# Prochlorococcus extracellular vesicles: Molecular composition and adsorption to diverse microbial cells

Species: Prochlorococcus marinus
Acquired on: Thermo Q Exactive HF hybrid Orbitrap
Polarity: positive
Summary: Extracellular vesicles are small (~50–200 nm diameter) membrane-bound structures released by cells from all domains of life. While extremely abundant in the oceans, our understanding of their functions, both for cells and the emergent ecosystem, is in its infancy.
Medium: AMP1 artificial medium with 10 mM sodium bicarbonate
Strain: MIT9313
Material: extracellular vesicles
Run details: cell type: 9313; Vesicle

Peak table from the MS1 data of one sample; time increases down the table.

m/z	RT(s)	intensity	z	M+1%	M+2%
113.108	1342	3.8e4	-	-	-
137.090	1342	3.7e4	-	-	-
87.092	1342	3.9e5	-	-	-
128.118	1342	3.0e5	-	-	-
278.881	1342	1.8e5	-	-	-
382.853	1342	1.5e5	-	-	-
600.788	1342	1.0e5	-	-	-
153.113	1342	8.9e4	-	-	-
127.098	1342	7.9e4	-	-	-
324.962	1342	6.6e4	-	-	-
86.072	1343	4.1e5	-	-	-
158.922	1343	1.8e5	-	-	-
398.840	1343	8.4e4	-	-	-
482.828	1343	5.7e4	-	-	-
518.786	1343	4.7e4	-	-	-
96.081	1343	4.4e4	-	-	-
128.093	1343	4.0e4	-	-	-
271.283	1343	3.7e4	-	-	-
610.184	1343	3.7e4	-	-	-
162.103	1344	3.8e4	-	-	-
114.075	1344	3.7e4	-	-	-
157.108	1344	3.6e4	-	-	-
163.123	1347	3.7e4	-	-	-
300.863	1348	5.3e4	-	-	-
195.974	1348	4.9e4	-	-	-
360.884	1349	1.9e5	-	-	-
302.887	1349	8.9e4	-	-	-
458.862	1349	5.1e4	-	-	-
426.816	1350	1.3e5	-	-	-
420.809	1350	4.7e4	-	-	-
622.760	1350	3.7e4	-	-	-
840.705	1351	4.8e4	-	-	-
153.102	1351	4.4e4	-	-	-
540.769	1351	4.2e4	-	-	-
142.123	1351	4.2e4	-	-	-
322.845	1351	3.9e4	-	-	-
340.843	1352	5.2e4	-	-	-
196.108	1353	3.8e4	-	-	-
133.061	1353	3.6e4	-	-	-
568.759	1353	3.6e4	-	-	-
622.780	1355	5.8e4	-	-	-
644.755	1355	4.9e4	-	-	-
242.878	1355	3.6e4	-	-	-
90.092	1356	5.1e5	-	-	-
163.996	1356	3.8e4	-	-	-
423.880	1357	5.3e4	-	-	-
178.109	1357	3.5e4	-	-	-
764.711	1358	4.2e4	-	-	-
223.986	1358	3.7e4	-	-	-
502.825	1359	1.2e5	-	-	-
480.844	1359	7.8e4	-	-	-
111.075	1359	8.9e4	-	-	-
304.922	1360	6.5e4	-	-	-
232.119	1360	3.8e4	-	-	-
546.775	1361	7.9e4	-	-	-
360.871	1361	4.3e4	-	-	-
207.124	1361	3.8e4	-	-	-
644.740	1362	4.1e4	-	-	-
104.090	1363	5.4e4	-	-	-
736.722	1363	4.2e4	-	-	-
171.088	1364	4.7e4	-	-	-
326.904	1364	3.6e4	-	-	-
111.056	1365	4.5e5	-	-	-
153.077	1365	2.3e5	-	-	-
319.898	1365	1.0e5	-	-	-
141.085	1365	7.9e4	-	-	-
128.071	1365	5.6e4	-	-	-
486.876	1365	4.4e4	-	-	-
160.133	1365	3.7e4	-	-	-
152.082	1366	3.2e5	-	-	-
404.835	1366	1.6e5	-	-	-
502.808	1366	1.1e5	-	-	-
524.792	1366	9.6e4	-	-	-
402.899	1366	5.7e4	-	-	-
698.755	1366	4.8e4	-	-	-
275.935	1366	4.2e4	-	-	-
261.961	1366	4.0e4	-	-	-
303.921	1367	4.4e5	-	-	-
203.970	1367	7.4e4	-	-	-
305.918	1367	6.2e4	-	-	-
442.792	1367	4.3e4	-	-	-
638.738	1367	3.7e4	-	-	-
244.191	1367	3.7e4	-	-	-
139.050	1367	3.6e4	-	-	-
244.997	1368	1.5e5	-	-	-
720.746	1368	9.8e4	-	-	-
383.894	1368	9.5e4	-	-	-
341.880	1368	8.1e4	-	-	-
742.734	1368	6.1e4	-	-	-
127.070	1368	3.7e4	-	-	-
484.808	1368	3.6e4	-	-	-
89.035	1369	3.6e4	-	-	-
100.059	1370	3.8e4	-	-	-
382.866	1371	4.5e5	-	-	-
325.903	1371	2.3e5	-	-	-
221.023	1371	1.4e5	-	-	-
258.977	1371	1.3e5	-	-	-
666.734	1372	4.7e4	-	-	-
128.118	1373	1.9e5	-	-	-
466.811	1373	6.2e4	-	-	-
104.090	1373	5.9e4	-	-	-
217.950	1374	3.2e5	-	-	-
324.869	1374	2.4e5	-	-	-
404.848	1374	1.8e5	-	-	-
488.792	1374	6.4e4	-	-	-
524.807	1374	6.1e4	-	-	-
590.740	1374	5.2e4	-	-	-
121.076	1374	4.1e4	-	-	-
201.973	1375	4.5e5	-	-	-
660.728	1375	6.2e4	-	-	-
112.062	1375	5.1e4	-	-	-
488.830	1375	4.2e4	-	-	-
240.925	1376	3.2e5	-	-	-
239.932	1376	2.6e5	-	-	-
180.904	1376	2.0e5	-	-	-
364.861	1376	1.8e5	-	-	-
426.831	1376	1.1e5	-	-	-
452.815	1376	5.9e4	-	-	-
408.825	1376	5.5e4	-	-	-
169.108	1376	5.3e4	-	-	-
238.898	1377	2.0e5	-	-	-
219.989	1377	1.6e5	-	-	-
386.843	1377	1.4e5	-	-	-
220.897	1377	1.0e5	-	-	-
150.001	1377	7.5e4	-	-	-
448.813	1377	6.7e4	-	-	-
96.958	1377	6.7e4	-	-	-
279.924	1377	6.0e4	-	-	-
191.028	1377	5.7e4	-	-	-
272.897	1377	5.5e4	-	-	-
202.886	1377	5.1e4	-	-	-
178.109	1377	4.5e4	-	-	-
179.010	1378	2.6e5	-	-	-
125.090	1378	6.8e4	-	-	-
482.808	1378	6.6e4	-	-	-
261.946	1378	6.3e4	-	-	-
162.103	1378	4.4e4	-	-	-
99.069	1378	4.0e4	-	-	-
346.889	1378	3.0e5	-	-	-
175.098	1378	1.8e5	-	-	-
146.925	1378	1.0e5	-	-	-
368.871	1378	9.7e4	-	-	-
282.871	1378	6.7e4	-	-	-
174.946	1378	5.7e4	-	-	-
288.860	1378	5.6e4	-	-	-
225.001	1379	3.1e5	-	-	-
177.976	1379	2.1e5	-	-	-
390.855	1379	1.4e5	-	-	-
123.075	1379	1.1e5	-	-	-
263.947	1379	1.1e5	-	-	-
215.973	1379	9.3e4	-	-	-
312.892	1379	8.9e4	-	-	-
326.852	1379	8.7e4	-	-	-
150.066	1379	8.6e4	-	-	-
390.827	1379	6.8e4	-	-	-
352.864	1379	6.2e4	-	-	-
328.852	1380	4.0e5	-	-	-
136.950	1380	3.0e5	-	-	-
226.930	1380	2.7e5	-	-	-
412.835	1380	2.5e5	-	-	-
184.920	1380	2.5e5	-	-	-
452.854	1380	1.8e5	-	-	-
284.927	1380	1.7e5	-	-	-
347.897	1380	1.7e5	-	-	-
260.880	1380	1.7e5	-	-	-
558.818	1380	1.7e5	-	-	-
368.845	1380	1.6e5	-	-	-
536.836	1380	1.4e5	-	-	-
325.915	1380	1.4e5	-	-	-
394.856	1380	1.3e5	-	-	-
129.332	1380	1.1e5	-	-	-
496.818	1380	1.1e5	-	-	-
242.878	1380	1.1e5	-	-	-
350.899	1380	1.0e5	-	-	-
126.078	1380	9.6e4	-	-	-
94.547	1380	8.6e4	-	-	-
139.061	1380	8.4e4	-	-	-
231.950	1380	6.6e4	-	-	-
394.895	1381	5.0e5	-	-	-
350.867	1381	4.9e5	-	-	-
252.916	1381	3.9e5	-	-	-
620.819	1381	1.8e5	-	-	-
124.938	1381	1.7e5	-	-	-
566.792	1381	1.5e5	-	-	-
416.838	1381	1.5e5	-	-	-
166.934	1381	1.3e5	-	-	-
514.854	1381	1.0e5	-	-	-
704.800	1381	1.0e5	-	-	-
598.836	1381	7.1e4	-	-	-
266.929	1382	4.3e5	-	-	-
138.066	1382	4.2e5	-	-	-
227.970	1382	4.2e5	-	-	-
250.892	1382	3.2e5	-	-	-
289.939	1382	2.2e5	-	-	-
346.863	1382	2.0e5	-	-	-
474.835	1382	1.6e5	-	-	-
162.929	1382	1.6e5	-	-	-
726.782	1382	1.6e5	-	-	-
434.849	1382	1.4e5	-	-	-
102.034	1382	1.3e5	-	-	-
333.901	1382	1.2e5	-	-	-
664.781	1382	1.2e5	-	-	-
542.857	1382	1.1e5	-	-	-
116.071	1382	1.1e5	-	-	-
440.829	1382	1.0e5	-	-	-
162.962	1382	9.8e4	-	-	-
810.764	1382	7.0e4	-	-	-
294.906	1383	4.4e5	-	-	-
530.814	1383	3.8e5	1	45	-
243.948	1383	2.0e5	-	-	-
480.821	1383	1.9e5	-	-	-
134.071	1383	1.9e5	-	-	-
356.856	1383	1.8e5	-	-	-
148.967	1383	1.8e5	-	-	-
334.874	1383	1.6e5	-	-	-
518.799	1383	1.5e5	-	-	-
580.799	1383	1.5e5	-	-	-
646.841	1383	1.3e5	-	-	-
161.966	1383	1.0e5	-	-	-
540.781	1383	9.4e4	-	-	-
122.547	1384	2.9e5	-	-	-
254.899	1384	1.8e5	-	-	-
294.891	1384	1.5e5	-	-	-
228.909	1384	1.4e5	-	-	-
268.901	1384	1.2e5	-	-	-
242.914	1385	3.3e5	-	-	-
214.939	1385	3.2e5	-	-	-
290.884	1385	2.8e5	-	-	-
100.076	1385	2.5e5	-	-	-
293.909	1386	4.6e5	-	-	-
350.879	1386	4.1e5	-	-	-
880.751	1386	2.9e5	-	-	-
129.332	1386	2.7e5	-	-	-
97.040	1386	1.7e5	-	-	-
190.954	1386	1.6e5	-	-	-
478.877	1387	5.1e5	-	-	-
438.833	1387	5.0e5	-	-	-
374.857	1387	4.5e5	-	-	-
466.842	1387	2.9e5	-	-	-
478.858	1387	1.1e5	-	-	-
254.932	1388	5.2e5	-	-	-
566.805	1388	5.1e5	-	-	-
306.889	1388	3.3e5	-	-	-
544.798	1388	2.9e5	-	-	-
163.098	1388	2.2e5	-	-	-
396.849	1388	2.1e5	-	-	-
532.813	1388	1.8e5	-	-	-
334.898	1388	1.5e5	-	-	-
267.930	1388	1.0e5	-	-	-
414.850	1388	4.1e5	-	-	-
372.861	1388	3.5e5	-	-	-
360.877	1388	3.3e5	-	-	-
348.878	1388	1.5e5	-	-	-
734.768	1389	3.7e5	-	-	-
149.082	1389	3.3e5	-	-	-
546.794	1389	3.0e5	-	-	-
756.753	1389	3.0e5	-	-	-
734.817	1389	2.3e5	-	-	-
586.786	1389	2.2e5	-	-	-
703.817	1389	1.9e5	-	-	-
129.003	1389	1.5e5	-	-	-
374.891	1389	8.6e4	-	-	-
610.770	1390	4.4e5	-	-	-
829.791	1390	4.0e5	-	-	-
776.808	1390	3.8e5	-	-	-
840.731	1390	2.6e5	-	-	-
250.949	1390	1.8e5	-	-	-
712.788	1391	4.6e5	-	-	-
465.846	1391	3.2e5	-	-	-
571.810	1391	2.6e5	-	-	-
129.031	1391	2.0e5	-	-	-
769.770	1391	1.1e5	-	-	-
871.780	1392	4.1e5	-	-	-
796.770	1392	3.7e5	-	-	-
851.772	1392	2.5e5	-	-	-
687.753	1392	2.0e5	-	-	-
234.077	1393	3.7e5	-	-	-
818.751	1393	3.6e5	-	-	-
834.787	1393	2.8e5	-	-	-
800.717	1394	4.5e5	-	-	-
818.799	1394	3.7e5	-	-	-
782.736	1394	3.0e5	-	-	-
628.779	1394	2.6e5	-	-	-
454.843	1394	2.2e5	-	-	-
862.716	1394	1.2e5	-	-	-
707.756	1394	9.4e4	-	-	-
585.844	1394	8.2e4	-	-	-
129.332	1395	3.8e5	-	-	-
504.805	1395	3.1e5	-	-	-
813.728	1396	2.5e5	-	-	-
650.761	1396	2.5e5	-	-	-
130.969	1396	1.2e5	-	-	-
692.827	1396	1.2e5	-	-	-
616.852	1396	3.6e5	-	-	-
610.803	1396	3.4e5	-	-	-
745.808	1396	3.2e5	-	-	-
360.896	1396	3.1e5	-	-	-
740.738	1396	2.5e5	-	-	-
292.920	1396	1.3e5	-	-	-
462.877	1396	9.9e4	-	-	-
778.734	1397	4.2e5	-	-	-
726.762	1397	3.2e5	-	-	-
682.798	1397	2.3e5	-	-	-
806.765	1397	1.7e5	-	-	-
831.767	1397	1.3e5	-	-	-
860.790	1398	3.8e5	-	-	-
634.771	1398	2.5e5	-	-	-
886.804	1398	2.3e5	-	-	-
842.756	1398	1.7e5	-	-	-
714.808	1398	1.4e5	-	-	-
364.905	1399	3.4e5	-	-	-
805.258	1399	3.2e5	-	-	-
873.756	1399	2.1e5	-	-	-
756.799	1400	2.3e5	-	-	-
761.296	1400	2.1e5	-	-	-
867.761	1400	1.2e5	-	-	-
316.907	1401	5.1e5	-	-	-
280.923	1401	3.7e5	-	-	-
652.759	1401	2.5e5	-	-	-
292.876	1402	3.3e5	-	-	-
292.921	1402	2.8e5	-	-	-
809.781	1402	2.3e5	-	-	-
140.068	1403	3.4e5	-	-	-
849.724	1403	2.5e5	-	-	-
762.834	1403	1.2e5	-	-	-
109.076	1403	9.6e4	-	-	-
554.816	1404	5.0e5	-	-	-
899.730	1404	4.5e5	-	-	-
460.859	1404	2.9e5	-	-	-
880.752	1404	2.5e5	-	-	-
581.838	1404	2.4e5	-	-	-
572.807	1404	2.3e5	-	-	-
721.277	1404	1.9e5	-	-	-
128.904	1404	1.1e5	-	-	-
889.240	1404	9.8e4	-	-	-
814.277	1405	3.2e5	-	-	-
679.274	1405	3.1e5	-	-	-
767.789	1405	2.0e5	-	-	-
732.257	1405	1.3e5	-	-	-
739.313	1405	4.0e5	-	-	-
675.340	1405	3.1e5	-	-	-
95.044	1405	2.9e5	-	-	-
756.799	1405	2.5e5	-	-	-
527.835	1405	2.3e5	-	-	-
566.805	1406	5.3e5	-	-	-
102.975	1406	4.4e5	-	-	-
888.744	1406	3.8e5	-	-	-
787.799	1406	3.3e5	-	-	-
315.937	1406	3.2e5	-	-	-
828.742	1406	3.1e5	-	-	-
855.720	1406	2.4e5	-	-	-
741.285	1406	1.2e5	-	-	-
783.778	1407	5.2e5	-	-	-
678.816	1407	4.3e5	-	-	-
792.796	1407	2.7e5	-	-	-
426.906	1407	1.4e5	-	-	-
789.776	1407	1.3e5	-	-	-
750.303	1408	3.8e5	-	-	-
700.834	1408	3.0e5	-	-	-
189.025	1408	2.1e5	-	-	-
128.082	1408	1.3e5	-	-	-
856.267	1409	3.3e5	-	-	-
448.888	1409	2.9e5	-	-	-
250.949	1409	2.9e5	-	-	-
421.901	1411	4.4e5	-	-	-
785.245	1411	2.0e5	-	-	-
129.003	1411	2.0e5	-	-	-
810.744	1411	1.1e5	-	-	-
603.819	1412	4.2e5	-	-	-
122.006	1412	1.4e5	-	-	-
84.056	1412	1.2e5	-	-	-
712.258	1413	5.0e5	-	-	-
583.810	1413	4.8e5	-	-	-
699.769	1413	4.8e5	-	-	-
697.321	1413	4.0e5	-	-	-
814.276	1413	3.6e5	-	-	-
840.781	1413	3.4e5	-	-	-
414.850	1413	2.9e5	-	-	-
798.789	1413	2.8e5	-	-	-
687.754	1413	2.2e5	-	-	-
704.780	1413	1.6e5	-	-	-
748.331	1413	5.2e5	-	-	-
623.829	1413	4.8e5	-	-	-
581.837	1413	4.1e5	-	-	-
422.871	1413	3.7e5	-	-	-
824.802	1413	3.1e5	-	-	-
744.761	1413	2.8e5	-	-	-
871.204	1413	2.6e5	-	-	-
784.782	1413	2.0e5	-	-	-
741.285	1413	1.3e5	-	-	-
803.786	1413	1.2e5	-	-	-
129.332	1414	4.8e5	-	-	-
94.546	1414	2.3e5	-	-	-
359.896	1415	4.9e5	-	-	-
865.786	1415	4.7e5	-	-	-
845.276	1415	3.7e5	-	-	-
820.821	1415	3.6e5	-	-	-
840.732	1415	3.1e5	-	-	-
867.258	1415	2.9e5	-	-	-
703.817	1415	2.6e5	-	-	-
